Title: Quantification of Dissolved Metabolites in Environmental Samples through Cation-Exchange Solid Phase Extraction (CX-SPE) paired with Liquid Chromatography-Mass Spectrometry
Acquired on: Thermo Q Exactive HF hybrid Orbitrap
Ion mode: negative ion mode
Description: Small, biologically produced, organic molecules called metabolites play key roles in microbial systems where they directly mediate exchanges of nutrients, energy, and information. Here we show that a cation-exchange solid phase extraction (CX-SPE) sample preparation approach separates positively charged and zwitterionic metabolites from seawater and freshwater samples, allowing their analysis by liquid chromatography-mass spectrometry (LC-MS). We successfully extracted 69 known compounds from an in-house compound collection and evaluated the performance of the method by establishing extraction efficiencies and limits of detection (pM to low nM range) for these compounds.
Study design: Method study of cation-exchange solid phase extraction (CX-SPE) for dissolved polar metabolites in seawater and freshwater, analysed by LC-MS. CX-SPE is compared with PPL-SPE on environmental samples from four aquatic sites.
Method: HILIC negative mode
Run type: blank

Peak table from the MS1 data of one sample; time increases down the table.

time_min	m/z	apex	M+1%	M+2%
19.99	117.020	1.2e5	-	-
19.99	117.045	9.8e4	-	-
19.99	143.036	9.8e4	-	-
19.99	237.090	8.7e4	-	-
19.99	239.105	8.4e4	-	-
19.99	168.077	8.4e4	-	-
19.99	188.094	7.5e4	-	-
19.99	158.055	7.5e4	-	-
19.99	170.047	6.8e4	-	-
19.99	160.070	6.6e4	-	-
19.99	148.062	6.3e4	-	-
19.99	119.035	5.8e4	-	-
19.99	141.020	5.1e4	-	-
19.99	148.070	5.1e4	-	-
19.99	187.081	4.8e4	-	-
19.99	181.073	4.8e4	-	-
19.99	211.063	4.7e4	-	-
19.99	259.096	4.5e4	-	-
19.99	231.089	4.3e4	-	-
19.99	152.082	4.2e4	-	-
19.99	187.098	4.2e4	-	-
19.99	258.100	4.0e4	-	-
19.99	254.105	4.0e4	-	-
19.99	203.077	3.9e4	-	-
19.99	199.082	3.8e4	-	-
19.99	69.016	3.7e4	-	-
20.00	142.061	3.4e4	-	-
20.02	198.949	7.0e4	-	-
20.04	119.060	1.4e5	-	-
20.04	61.002	1.2e5	-	-
20.04	177.041	1.0e5	-	-
20.04	176.057	8.7e4	-	-
20.04	148.112	5.4e4	-	-
20.04	252.101	5.4e4	-	-
20.04	217.084	4.2e4	-	-
20.04	242.176	3.9e4	-	-
20.04	282.111	3.9e4	-	-
20.04	273.111	3.8e4	-	-
20.04	370.895	3.7e4	-	-
20.05	61.017	2.3e5	-	-
